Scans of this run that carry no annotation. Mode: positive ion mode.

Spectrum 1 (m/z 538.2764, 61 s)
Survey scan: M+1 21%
#,Mass,Relative intensity
1,510.277,201
2,505.116,201
3,417.032,719
4,416.045,121
5,343.010,161
6,328.960,121
7,301.070,121
8,283.044,999
9,282.049,273
10,281.049,513
11,223.070,121
12,221.084,121
13,149.061,121
14,147.067,689

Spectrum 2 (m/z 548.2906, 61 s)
#,Mass,Relative intensity
1,538.275,999
2,521.246,43
3,506.225,43
4,505.205,65
5,476.199,43
6,459.232,43
7,417.023,65
8,314.174,43
9,283.053,43
10,282.052,86
11,281.056,43
12,221.086,43
13,191.106,205
14,134.081,43

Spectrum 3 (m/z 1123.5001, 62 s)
#,Mass,Relative intensity
1,589.238,427
2,536.271,42
3,535.266,999

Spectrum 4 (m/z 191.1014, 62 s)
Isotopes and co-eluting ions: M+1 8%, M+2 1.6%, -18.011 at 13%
#,Mass,Relative intensity
1,90.057,37
2,84.049,69
3,74.064,999
4,58.069,37
5,57.039,69
6,56.054,292

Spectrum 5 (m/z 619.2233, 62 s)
#,Mass,Relative intensity
1,619.232,999
2,586.212,999
3,550.230,999
4,548.267,999
5,533.226,999
6,515.190,999
7,262.104,500
8,260.147,500
9,259.121,500
10,250.007,500
11,241.120,500
12,213.082,500
13,191.111,500
14,175.108,500

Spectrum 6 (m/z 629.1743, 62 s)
#,Mass,Relative intensity
1,599.164,149
2,551.213,149
3,550.257,299
4,549.238,999
5,547.238,224
6,521.249,149
7,462.242,149
8,415.251,149
9,274.277,299
10,260.156,149
11,213.068,75
12,191.100,75
13,133.084,149
14,89.064,149

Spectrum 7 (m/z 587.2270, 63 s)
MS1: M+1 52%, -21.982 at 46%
#,Mass,Relative intensity
1,587.220,999
2,543.228,17
3,527.198,8
4,511.204,10
5,211.144,6

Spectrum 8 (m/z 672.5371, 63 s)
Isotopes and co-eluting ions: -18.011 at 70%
#,Mass,Relative intensity
1,654.519,60
2,587.220,999
3,543.222,26
4,527.195,26
5,492.468,62
6,474.470,34
7,236.240,43

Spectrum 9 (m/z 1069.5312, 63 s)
#,Mass,Relative intensity
1,535.266,999

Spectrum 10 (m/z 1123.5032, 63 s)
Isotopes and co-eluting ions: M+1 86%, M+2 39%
#,Mass,Relative intensity
1,589.231,279
2,537.264,32
3,536.255,42
4,535.269,999

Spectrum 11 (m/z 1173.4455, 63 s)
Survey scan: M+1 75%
#,Mass,Relative intensity
1,589.541,46
2,589.234,494
3,588.300,46
4,587.216,414
5,585.216,46
6,545.815,46
7,537.254,92
8,536.265,138
9,535.259,999
10,534.229,46
11,283.133,39
12,260.154,39
13,211.126,39
14,207.070,39

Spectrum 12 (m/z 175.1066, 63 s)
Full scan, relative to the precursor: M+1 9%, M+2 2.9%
#,Mass,Relative intensity
1,132.045,29
2,130.068,34
3,104.072,54
4,44.052,999

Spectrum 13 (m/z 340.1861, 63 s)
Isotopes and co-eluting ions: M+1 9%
#,Mass,Relative intensity
1,322.247,999
2,252.111,666
3,227.172,666
4,209.168,666
5,179.104,666
6,149.062,666
7,144.066,666
8,116.071,666
9,101.066,666
10,89.065,666
11,86.098,999
12,69.072,666
13,59.052,666
14,43.019,666

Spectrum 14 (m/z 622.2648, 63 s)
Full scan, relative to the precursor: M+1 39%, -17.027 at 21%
#,Mass,Relative intensity
1,606.267,164
2,567.256,123
3,566.252,354
4,565.230,290
5,551.245,123
6,550.249,999
7,549.234,297
8,538.264,205
9,537.247,164
10,535.223,225
11,534.248,519
12,522.262,123
13,507.230,123
14,493.213,123

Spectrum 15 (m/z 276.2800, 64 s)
#,Mass,Relative intensity
1,276.277,163
2,274.275,999
3,258.269,37
4,256.265,240
5,106.090,127
6,102.094,28
7,89.078,24
8,88.079,156
9,71.088,27
10,70.068,55
11,57.072,36

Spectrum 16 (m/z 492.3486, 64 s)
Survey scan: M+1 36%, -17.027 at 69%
#,Mass,Relative intensity
1,475.122,250
2,361.235,999
3,344.148,250
4,274.263,214
5,254.246,500
6,236.235,999
7,212.094,250
8,211.109,500
9,191.103,500
10,186.122,500
11,175.111,250
12,120.065,250
13,79.052,250
14,72.084,250

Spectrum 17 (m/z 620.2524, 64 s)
#,Mass,Relative intensity
1,564.248,400
2,548.247,400
3,544.188,400
4,533.209,400
5,492.349,999
6,335.184,200
7,327.160,200
8,322.078,200
9,282.136,400
10,275.272,200
11,274.263,400
12,203.139,400
13,171.118,400
14,161.096,200

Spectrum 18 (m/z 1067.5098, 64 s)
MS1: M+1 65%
#,Mass,Relative intensity
1,1067.497,76
2,620.228,38
3,589.261,38
4,551.235,38
5,537.234,38
6,535.265,996
7,534.264,38
8,533.602,38
9,533.462,38
10,533.248,999
11,532.233,38
12,314.278,32
13,281.954,32
14,280.154,32

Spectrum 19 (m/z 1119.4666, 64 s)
#,Mass,Relative intensity
1,1119.454,67
2,589.240,135
3,587.216,269
4,536.248,67
5,535.268,202
6,533.255,999
7,531.241,202
8,528.947,58
9,503.909,58
10,459.758,58
11,457.679,58
12,430.777,58
13,336.003,58
14,294.949,58

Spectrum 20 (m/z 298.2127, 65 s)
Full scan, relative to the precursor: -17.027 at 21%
#,Mass,Relative intensity
1,282.051,999
2,272.291,666
3,266.018,999
4,249.978,666
5,150.057,666
6,136.077,999
7,96.045,666
8,83.087,999
9,81.036,333
10,79.056,333
11,74.047,333
12,73.031,333
13,57.037,333
14,43.057,333

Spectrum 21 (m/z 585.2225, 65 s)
#,Mass,Relative intensity
1,567.236,153
2,557.213,102
3,552.262,255
4,551.249,102
5,550.249,102
6,549.241,527
7,535.262,102
8,508.320,999
9,477.204,102
10,465.225,102
11,464.347,102
12,177.110,102
13,110.097,102
14,89.060,51

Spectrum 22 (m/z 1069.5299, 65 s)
#,Mass,Relative intensity
1,535.268,999
2,534.251,28
3,533.245,23

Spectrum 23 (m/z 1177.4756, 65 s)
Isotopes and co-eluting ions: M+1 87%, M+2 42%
#,Mass,Relative intensity
1,1177.468,49
2,591.234,68
3,590.243,135
4,589.230,999
5,588.221,55
6,587.209,48
7,535.265,187

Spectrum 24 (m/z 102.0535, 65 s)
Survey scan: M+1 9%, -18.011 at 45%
#,Mass,Relative intensity
1,74.101,110
2,72.084,83
3,71.043,28
4,61.073,28
5,60.050,416
6,58.069,450
7,57.068,28
8,56.059,28
9,46.072,28
10,44.055,138
11,43.022,999
12,42.039,343
13,41.043,480
14,40.924,24

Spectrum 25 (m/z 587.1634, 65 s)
#,Mass,Relative intensity
1,543.237,999
2,527.200,534
3,511.200,385

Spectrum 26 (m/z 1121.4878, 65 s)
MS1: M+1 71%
#,Mass,Relative intensity
1,587.216,999
2,535.259,134

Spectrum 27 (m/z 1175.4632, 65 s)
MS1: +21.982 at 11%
#,Mass,Relative intensity
1,590.226,20
2,590.080,20
3,589.230,999
4,589.059,20
5,588.221,163
6,587.325,40
7,587.219,606
8,586.814,20
9,535.268,253
10,534.229,20
11,533.258,40

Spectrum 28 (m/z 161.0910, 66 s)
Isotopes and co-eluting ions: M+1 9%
#,Mass,Relative intensity
1,44.052,999

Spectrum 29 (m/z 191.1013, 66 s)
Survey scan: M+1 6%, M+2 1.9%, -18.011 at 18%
#,Mass,Relative intensity
1,90.056,29
2,84.047,69
3,74.062,999
4,58.068,21
5,57.036,69
6,56.052,300

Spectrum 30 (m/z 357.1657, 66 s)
#,Mass,Relative intensity
1,321.239,999
2,299.134,666
3,251.195,666
4,233.146,666
5,159.119,666
6,157.043,666
7,136.078,666
8,135.054,666
9,127.034,666
10,124.090,666
11,121.070,666
12,84.045,666
13,81.073,666
14,70.068,666

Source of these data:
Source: Haliotis discus hannai
Mass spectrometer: ABI Sciex 5600 TripleTOF
This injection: treatment: 31 °C acute heat for 3 hours; acclimation: 30 °C for 62 days; method: positive ion mode, HILIC; material: hepatopancreas; chromatography: HILIC; Acquity UPLC BEH Amide (100 x 2.1mm, 1.7µm); heat exposure: group H exposure to 31°C for 3hours
Dataset: Metabolomics Adaptation of Juvenile Pacific Abalone Haliotis discus hannai to Heat Stress
